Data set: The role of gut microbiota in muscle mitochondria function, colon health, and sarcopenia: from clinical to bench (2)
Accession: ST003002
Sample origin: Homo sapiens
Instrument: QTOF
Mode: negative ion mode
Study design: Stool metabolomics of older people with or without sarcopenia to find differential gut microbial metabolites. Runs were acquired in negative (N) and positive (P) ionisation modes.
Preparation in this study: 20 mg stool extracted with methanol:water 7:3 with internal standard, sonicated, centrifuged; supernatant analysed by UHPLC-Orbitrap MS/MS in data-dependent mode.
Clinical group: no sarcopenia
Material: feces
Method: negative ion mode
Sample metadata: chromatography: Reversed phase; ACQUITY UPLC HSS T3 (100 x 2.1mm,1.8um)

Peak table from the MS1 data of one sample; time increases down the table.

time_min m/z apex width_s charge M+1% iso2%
1.52 228.051 2.9e2 4 - - -
1.53 222.952 5.3e2 26 - - -
1.55 182.897 4.2e2 5 - - -
1.55 243.895 4.0e2 5 - - -
1.55 217.884 1.2e3 5 - - -
1.55 251.863 8.5e2 4 - - -
1.55 202.860 4.7e2 4 - - -
1.55 277.905 4.2e2 4 - - -
1.55 167.909 3.5e2 5 - - -
1.55 983.990 3.5e2 4 - - -
1.56 253.861 1.0e3 5 - - -
1.56 239.931 8.8e2 5 - - -
1.56 200.863 7.0e2 4 - - -
1.56 275.907 6.3e2 4 - - -
1.56 255.858 5.6e2 5 - - -
1.56 492.182 5.2e2 5 - - -
1.56 192.958 5.1e2 27 - - -
1.56 263.975 3.2e2 4 - - -
1.57 499.203 8.8e2 5 - - -
1.57 241.928 4.3e2 4 - - -
1.57 514.892 2.7e2 4 - - -
1.58 283.930 3.6e2 5 - - -
1.59 156.066 4.7e2 5 - - -
1.59 210.077 3.4e2 7 - - -
1.59 157.863 3.0e2 4 - - -
1.60 188.093 4.9e2 8 - - -
1.60 166.866 2.4e2 4 - - -
1.60 182.044 7.6e2 7 - - -
1.60 138.031 6.5e2 6 - - -
1.61 180.830 3.6e2 6 - - -
1.61 101.025 2.7e2 3 - - -
1.62 190.051 4.1e2 5 - - -
1.63 130.943 4.8e2 67 - - -
1.63 149.918 2.4e2 4 - - -
1.64 225.930 8.3e2 59 - - -
1.64 183.031 5.3e2 7 - - -
1.64 193.815 2.9e2 7 - - -
1.65 243.897 6.5e2 7 - - -
1.65 155.035 5.9e2 7 - - -
1.65 245.895 3.7e2 25 - - -
1.65 184.881 3.4e2 6 - - -
1.65 167.908 3.2e2 4 - - -
1.67 762.148 3.1e2 3 - - -
1.67 226.036 3.1e2 4 - - -
1.68 679.264 1.3e3 5 1 30 -
1.68 121.923 3.7e2 10 - - -
1.69 387.140 4.1e2 7 - - -
1.69 215.056 3.6e2 6 - - -
1.69 59.015 3.4e2 12 - - -
1.70 195.770 2.6e2 5 - - -
1.71 113.025 4.5e2 11 - - -
1.71 132.038 3.2e2 4 - - -
1.73 270.109 4.4e2 7 - - -
1.73 134.047 3.6e2 3 - - -
1.73 295.871 3.2e2 2 - - -
1.74 291.876 6.5e2 4 - - -
1.74 293.873 5.0e2 5 - - -
1.74 158.847 3.1e2 11 - - -
1.74 255.899 7.9e2 4 - - -
1.74 243.917 6.6e2 4 - - -
1.74 257.897 5.2e2 5 - - -
1.75 165.042 4.3e2 3 - - -
1.75 277.897 4.0e2 3 - - -
1.75 389.166 3.8e2 5 - - -
1.76 241.920 9.3e2 4 - - -
1.76 224.827 6.2e2 67 - - -
1.76 222.830 6.2e2 56 - - -
1.77 197.068 5.3e2 4 - - -
1.77 555.159 3.9e2 10 - - -
1.77 157.863 3.1e2 5 - - -
1.78 115.040 8.3e2 7 - - -
1.78 208.062 4.6e2 6 - - -
1.78 279.895 3.9e2 3 - - -
1.78 514.891 3.0e2 7 - - -
1.79 517.212 8.1e2 12 - - -
1.79 124.891 4.0e2 28 - - -
1.79 384.934 3.7e2 32 - - -
1.79 493.168 1.0e3 11 - - -
1.79 173.045 3.4e2 8 - - -
1.79 167.909 2.6e2 6 - - -
1.80 393.893 2.7e2 2 - - -
1.80 1036.991 2.6e2 3 - - -
1.81 246.074 4.8e2 3 - - -
1.82 520.187 1.0e3 7 - - -
1.82 171.030 7.5e2 3 - - -
1.82 103.055 6.3e2 4 - - -
1.82 254.975 4.1e2 2 - - -
1.82 324.913 4.0e2 2 - - -
1.82 279.019 3.6e2 3 - - -
1.82 285.946 3.2e2 2 - - -
1.82 123.902 3.2e2 3 - - -
1.83 249.049 6.3e2 3 - - -
1.83 284.021 5.9e2 4 - - -
1.83 114.056 4.5e2 18 - - -
1.83 230.013 3.3e2 5 - - -
1.83 288.935 3.1e2 2 - - -
1.84 721.314 7.9e2 7 1 45 -
1.84 89.025 7.2e2 6 - - -
1.84 291.988 5.8e2 59 - - -
1.84 305.910 4.2e2 3 - - -
1.84 222.030 4.6e2 3 - - -
1.84 303.912 3.9e2 4 - - -
1.84 186.856 3.0e2 4 - - -
1.85 333.120 6.2e2 4 - - -
1.85 181.098 5.9e2 12 - - -
1.85 1037.365 4.4e2 4 - - -
1.87 108.020 9.0e2 3 - - -
1.87 1001.389 5.3e2 6 - - -
1.87 175.061 4.6e2 7 - - -
1.87 817.273 3.4e2 3 - - -
1.88 312.094 4.8e2 3 - - -
1.88 59.015 4.3e2 8 - - -
1.88 365.947 2.7e2 2 - - -
1.89 241.082 8.9e2 3 - - -
1.89 173.082 7.2e2 4 - - -
1.89 277.060 6.1e2 3 - - -
1.89 241.920 4.7e2 2 - - -
1.89 270.109 3.2e2 3 - - -
1.89 103.920 1.0e3 58 - - -
1.89 781.295 4.9e2 4 - - -
1.89 187.061 4.1e2 14 - - -
1.89 152.036 3.9e2 3 - - -
1.90 619.243 5.4e2 12 - - -
1.90 240.051 4.7e2 4 - - -
1.90 657.218 4.2e2 7 - - -
1.90 215.056 3.1e2 6 - - -
1.91 144.067 9.0e2 5 - - -
1.91 139.040 4.7e2 6 - - -
1.91 197.903 3.0e2 4 - - -
1.91 1049.463 3.0e2 2 - - -
1.92 156.103 6.4e2 3 - - -
1.92 220.062 5.7e2 3 - - -
1.92 201.124 4.2e2 3 - - -
1.92 124.041 2.6e2 5 - - -
1.93 147.067 4.4e2 5 - - -
1.93 311.076 3.3e2 5 - - -
1.94 183.030 8.8e2 4 - - -
1.94 253.130 5.8e2 3 - - -
1.94 173.045 4.1e2 7 - - -
1.94 179.038 3.6e2 4 - - -
1.94 121.041 3.9e2 4 - - -
1.94 184.885 3.3e2 8 - - -
1.95 379.058 5.8e2 10 - - -
1.95 543.191 4.1e2 2 - - -
1.95 624.261 3.1e2 3 - - -
1.96 189.957 1.3e3 71 - - -
1.96 203.886 4.0e2 25 - - -
1.96 717.210 3.7e2 7 - - -
1.97 454.193 7.8e2 5 - - -
1.97 165.913 7.4e2 65 - - -
1.97 201.888 6.8e2 11 - - -
1.97 243.897 5.3e2 6 - - -
1.97 283.039 4.1e2 6 - - -
1.97 271.082 3.9e2 5 - - -
1.98 236.056 8.5e2 8 - - -
1.98 190.051 5.5e2 10 - - -
1.98 156.066 5.2e2 21 - - -
1.98 359.075 4.9e2 11 - - -
1.98 219.078 3.3e2 2 - - -
1.98 119.037 2.4e2 4 - - -
1.99 229.080 3.8e2 3 - - -
1.99 158.847 3.0e2 11 - - -
1.99 227.930 2.5e2 3 - - -
2.01 144.045 5.3e2 6 - - -
2.02 173.082 6.0e2 4 - - -
2.02 232.028 5.7e2 7 - - -
2.02 356.989 3.5e2 6 - - -
2.03 197.903 3.3e2 3 - - -
2.04 255.900 1.1e3 4 - - -
2.04 257.897 8.8e2 3 - - -
2.04 158.082 5.7e2 3 - - -
2.04 169.050 3.9e2 3 - - -
2.04 250.984 3.5e2 3 - - -
2.04 108.046 3.2e2 3 - - -
2.04 216.012 3.1e2 2 - - -
2.04 295.870 3.1e2 2 - - -
2.04 291.876 8.3e2 4 - - -
2.05 113.025 8.7e2 4 - - -
2.05 293.873 6.8e2 4 - - -
2.06 902.332 4.7e2 9 - - -
2.06 59.015 4.5e2 39 - - -
2.07 218.103 1.1e3 3 - - -
2.07 355.103 7.6e2 5 - - -
2.07 253.071 6.4e2 7 - - -
2.07 195.053 4.6e2 2 - - -
2.07 695.299 3.6e2 3 - - -
2.07 937.304 3.4e2 2 - - -
2.07 242.067 2.8e2 4 - - -
2.08 839.337 8.1e2 10 - - -
2.08 875.313 6.2e2 9 - - -
2.08 333.076 6.1e2 4 - - -
2.08 201.077 4.9e2 3 - - -
2.08 195.933 3.3e2 16 - - -
2.08 238.073 3.3e2 2 - - -
2.09 243.896 5.3e2 35 - - -
2.09 223.844 4.3e2 19 - - -
2.09 192.066 3.8e2 11 - - -
2.09 195.906 3.1e2 3 - - -
2.11 434.004 9.3e2 5 - - -
2.11 214.880 4.2e2 61 - - -
2.11 184.884 3.5e2 17 - - -
2.12 374.010 7.2e2 4 - - -
2.12 148.019 4.9e2 5 - - -
2.12 338.033 3.0e2 2 - - -
2.13 94.992 3.9e2 3 - - -
2.13 197.903 2.8e2 7 - - -
2.14 385.172 4.1e2 2 - - -
2.14 339.131 4.0e2 2 - - -
2.14 227.904 3.0e2 3 - - -
2.15 472.204 8.5e2 5 - - -
2.15 271.082 4.8e2 5 - - -
2.15 145.862 4.4e2 73 - - -
2.15 285.056 4.0e2 5 - - -
2.15 158.847 3.2e2 8 - - -
2.15 157.863 3.1e2 8 - - -
2.15 203.056 3.1e2 4 - - -
2.16 269.067 8.3e2 4 - - -
2.17 210.900 4.4e2 65 - - -
2.17 239.056 4.1e2 8 - - -
2.17 322.140 3.8e2 8 - - -
2.17 243.917 3.6e2 2 - - -
2.18 117.056 1.3e3 4 - - -
2.18 236.056 8.2e2 6 - - -
2.18 211.083 5.1e2 2 - - -
2.19 168.887 1.2e3 68 - - -
2.19 117.020 5.3e2 48 - - -
2.19 189.858 5.4e2 44 - - -
2.19 141.017 3.9e2 92 - - -
2.20 187.861 8.0e2 67 - - -
2.21 169.051 3.6e2 4 - - -
2.22 116.072 3.5e2 2 - - -
2.23 189.077 4.6e2 2 - - -
2.23 193.052 3.2e2 7 - - -
2.24 187.060 3.9e2 5 - - -
2.24 284.124 3.9e2 3 - - -
2.25 346.161 1.3e3 4 - - -
2.25 227.904 2.7e2 2 - - -
2.26 176.038 8.4e2 4 - - -
2.26 186.023 4.7e2 3 - - -
2.27 142.033 5.1e2 4 - - -
2.28 161.048 4.8e2 3 - - -
2.28 313.079 4.4e2 2 - - -
2.28 160.040 1.1e3 4 - - -
2.28 257.066 3.2e2 4 - - -
2.29 206.046 6.6e2 3 - - -
2.29 209.045 6.0e2 4 - - -
2.29 94.030 4.7e2 8 - - -
2.29 305.067 3.8e2 5 - - -
2.29 115.041 3.5e2 4 - - -
2.29 210.041 3.0e2 2 - - -
2.30 415.182 9.5e2 7 - - -
2.30 158.082 7.7e2 3 - - -
2.30 227.055 5.1e2 6 - - -
2.30 519.161 4.5e2 8 - - -
2.31 397.185 7.6e2 3 - - -
2.31 1036.993 2.6e2 5 - - -
2.32 254.067 1.2e3 3 - - -
2.32 124.041 3.9e2 3 - - -
2.33 184.062 7.4e2 4 - - -
2.33 284.124 6.1e2 10 - - -
2.33 280.029 3.8e2 2 - - -
2.33 315.001 3.8e2 2 - - -
2.33 136.039 3.6e2 2 - - -
2.33 517.146 3.1e2 4 - - -
2.33 239.055 3.1e2 7 - - -
2.33 135.046 7.7e2 16 - - -
2.33 293.019 5.0e2 2 - - -
2.33 194.045 4.9e2 2 - - -
2.33 258.048 4.6e2 2 - - -
2.33 110.036 4.0e2 2 - - -
2.33 451.053 3.1e2 3 - - -
2.34 141.056 1.3e3 4 - - -
2.36 201.889 4.1e2 13 - - -
2.37 109.030 5.5e2 7 - - -
2.37 348.119 3.6e2 6 - - -
2.37 162.806 2.9e2 5 - - -
2.38 123.045 8.2e2 3 - - -
2.38 129.056 6.3e2 34 - - -
2.38 339.017 4.6e2 3 - - -
2.38 345.109 4.1e2 3 - - -
2.38 175.061 3.8e2 5 - - -
2.38 207.107 3.7e2 2 - - -
2.38 158.847 3.1e2 6 - - -
2.38 640.292 7.9e2 3 - - -
2.38 124.891 4.6e2 34 - - -
2.38 149.028 3.6e2 2 - - -
2.39 203.083 1.1e3 4 - - -
2.39 187.098 5.0e2 3 - - -
2.40 395.171 6.3e2 4 - - -
2.40 153.019 6.1e2 5 - - -
2.40 171.066 5.9e2 4 - - -
2.40 423.176 3.8e2 4 - - -
2.40 983.990 2.5e2 5 - - -
2.41 271.912 4.8e2 2 - - -
2.42 83.051 1.3e3 3 - - -
2.42 269.914 1.0e3 3 - - -
2.42 81.035 4.2e2 4 - - -
2.42 197.045 3.1e2 3 - - -
2.43 167.033 3.9e2 2 - - -
2.43 131.071 1.0e3 22 - - -
2.44 200.030 1.1e3 3 - - -
2.44 384.934 3.7e2 22 - - -
2.44 180.067 2.5e2 3 - - -
2.45 356.983 1.3e3 2 - - -
2.45 358.981 9.6e2 2 - - -
2.45 268.095 9.0e2 3 - - -
2.45 392.960 6.4e2 2 - - -
2.45 394.957 6.1e2 2 - - -
2.45 183.066 5.1e2 8 - - -
2.45 330.086 4.9e2 2 - - -
2.45 189.077 4.0e2 5 - - -
2.45 187.061 3.2e2 6 - - -
2.45 223.062 2.4e2 4 - - -
2.46 291.098 6.8e2 3 - - -
2.46 102.057 5.6e2 2 - - -
2.46 285.030 5.2e2 2 - - -
2.47 269.066 8.5e2 3 - - -
2.47 321.061 7.9e2 8 - - -
2.48 393.892 3.7e2 7 - - -
2.48 343.115 6.0e2 3 - - -
2.48 247.108 5.5e2 3 - - -
2.48 300.110 4.5e2 2 - - -
2.48 184.883 3.9e2 3 - - -
2.48 99.046 3.7e2 3 - - -
2.48 981.016 3.4e2 110 - - -
2.49 179.057 7.3e2 3 - - -
2.49 158.082 5.7e2 7 - - -
2.49 376.118 3.7e2 2 - - -
2.50 181.050 4.4e2 5 - - -
2.51 436.167 8.2e2 3 - - -
2.51 471.138 6.0e2 2 - - -
2.51 409.148 4.7e2 2 - - -
2.51 115.040 3.3e2 13 - - -
2.52 343.162 4.9e2 2 - - -
2.52 381.192 4.3e2 2 - - -
2.52 284.126 4.0e2 4 - - -
2.53 222.077 7.8e2 3 - - -
2.53 267.936 5.9e2 3 - - -
2.53 97.066 3.9e2 4 - - -
2.53 158.847 3.7e2 43 - - -
2.54 185.046 4.2e2 6 - - -
2.55 327.858 8.0e2 4 - - -
2.55 144.045 7.0e2 4 - - -
2.55 188.035 4.3e2 5 - - -
2.55 211.934 3.7e2 2 - - -
2.56 293.896 1.3e3 3 - - -
2.56 165.020 1.1e3 4 - - -
2.56 259.075 9.2e2 3 - - -
2.56 93.035 7.2e2 4 - - -
2.56 327.874 6.4e2 3 - - -
2.56 190.053 5.3e2 3 - - -
2.56 199.061 3.7e2 4 - - -
2.57 325.860 8.2e2 4 - - -
2.57 122.036 7.8e2 3 - - -
2.57 135.046 3.6e2 10 - - -
2.57 487.141 3.2e2 2 - - -
2.58 349.941 4.8e2 2 - - -
2.58 703.149 2.5e2 8 - - -
2.58 225.076 1.3e3 3 - - -
2.58 353.087 1.2e3 13 - - -
2.58 163.076 8.6e2 3 - - -
2.58 101.025 8.0e2 4 - - -
2.58 207.066 6.0e2 4 - - -
2.58 519.160 4.3e2 12 - - -
2.58 261.054 3.3e2 2 - - -
2.59 571.184 9.4e2 3 - - -
2.59 443.124 4.0e2 2 - - -
2.59 413.166 4.0e2 4 - - -
2.59 85.066 2.2e2 6 - - -
2.60 324.022 8.1e2 3 - - -
2.60 189.077 5.4e2 3 - - -
2.60 388.117 4.6e2 3 - - -
2.61 183.066 4.3e2 5 - - -
2.61 130.943 3.3e2 4 - - -
2.62 227.103 8.4e2 3 - - -
2.62 209.067 6.3e2 2 - - -
2.62 284.124 3.6e2 2 - - -
2.64 399.099 1.0e3 5 - - -
2.64 187.061 8.5e2 3 - - -
2.64 533.128 5.7e2 18 - - -
2.64 184.884 2.9e2 5 - - -
2.65 192.958 5.0e2 74 - - -
2.65 210.900 3.9e2 18 - - -
2.65 185.083 3.0e2 2 - - -
2.66 369.176 4.3e2 3 - - -
2.67 356.145 6.1e2 6 - - -
2.67 187.098 4.7e2 31 - - -
2.67 532.117 3.7e2 12 - - -
2.67 385.078 3.4e2 2 - - -
2.68 215.100 3.6e2 3 - - -
2.68 167.071 3.1e2 4 - - -
2.68 567.275 1.3e3 3 1 32 -
2.68 305.067 1.0e3 4 - - -
2.68 257.139 4.9e2 2 - - -
2.69 248.096 1.1e3 3 - - -
2.69 208.098 8.0e2 2 - - -
2.69 293.114 8.0e2 3 - - -
2.69 303.051 5.5e2 4 - - -
2.69 161.082 5.2e2 3 - - -
2.69 243.896 3.5e2 6 - - -
